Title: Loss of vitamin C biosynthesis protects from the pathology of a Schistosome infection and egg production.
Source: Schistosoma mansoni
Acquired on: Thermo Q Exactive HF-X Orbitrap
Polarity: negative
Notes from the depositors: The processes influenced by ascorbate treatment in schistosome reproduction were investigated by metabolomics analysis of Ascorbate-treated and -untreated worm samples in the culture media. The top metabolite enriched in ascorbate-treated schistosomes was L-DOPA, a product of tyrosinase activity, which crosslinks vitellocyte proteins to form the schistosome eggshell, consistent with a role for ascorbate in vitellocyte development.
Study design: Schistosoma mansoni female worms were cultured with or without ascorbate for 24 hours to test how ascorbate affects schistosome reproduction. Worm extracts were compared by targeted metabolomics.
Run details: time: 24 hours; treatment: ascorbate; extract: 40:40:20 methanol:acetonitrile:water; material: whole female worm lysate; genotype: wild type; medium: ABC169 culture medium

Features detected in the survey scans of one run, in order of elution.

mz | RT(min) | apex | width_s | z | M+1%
114.033 | 6.13 | 1.3e6 | 10 | - | -
166.054 | 6.13 | 1.1e6 | 36 | - | -
126.017 | 6.13 | 5.7e5 | 37 | - | -
385.975 | 6.13 | 2.6e5 | 23 | - | -
212.075 | 6.13 | 1.8e5 | 30 | - | -
213.186 | 6.13 | 1.8e5 | 7 | - | -
285.271 | 6.13 | 1.5e5 | 66 | - | -
189.035 | 6.13 | 1.1e5 | 19 | - | -
114.053 | 6.14 | 8.8e5 | 8 | - | -
113.061 | 6.14 | 1.1e5 | 23 | - | -
130.089 | 6.14 | 1.0e5 | 32 | - | -
151.061 | 6.16 | 3.6e5 | 16 | - | -
139.043 | 6.16 | 3.3e5 | 17 | - | -
114.064 | 6.16 | 3.3e5 | 17 | - | -
114.047 | 6.16 | 3.2e5 | 15 | - | -
76.970 | 6.16 | 1.8e5 | 20 | - | -
263.055 | 6.16 | 1.6e5 | 9 | - | -
368.983 | 6.16 | 1.2e5 | 37 | - | -
308.187 | 6.16 | 1.1e5 | 14 | - | -
254.016 | 6.16 | 1.1e5 | 14 | - | -
559.183 | 6.16 | 8.6e4 | 9 | - | -
270.102 | 6.18 | 7.6e5 | 32 | - | -
114.052 | 6.18 | 4.8e5 | 10 | - | -
196.059 | 6.18 | 4.8e5 | 6 | - | -
116.934 | 6.18 | 1.4e5 | 26 | - | -
339.200 | 6.18 | 1.1e5 | 17 | - | -
114.936 | 6.20 | 2.9e5 | 17 | - | -
114.063 | 6.20 | 2.7e5 | 11 | - | -
286.189 | 6.20 | 2.5e5 | 17 | - | -
255.076 | 6.20 | 2.2e5 | 12 | - | -
155.071 | 6.20 | 1.5e5 | 20 | - | -
137.967 | 6.20 | 1.3e5 | 72 | - | -
165.075 | 6.20 | 1.2e5 | 24 | - | -
125.024 | 6.20 | 1.1e5 | 13 | - | -
145.062 | 6.20 | 8.8e4 | 10 | - | -
169.087 | 6.20 | 8.6e4 | 15 | - | -
114.063 | 6.22 | 3.0e5 | 12 | - | -
122.025 | 6.22 | 2.1e5 | 74 | - | -
415.184 | 6.22 | 2.0e5 | 14 | - | -
207.051 | 6.22 | 1.0e5 | 75 | - | -
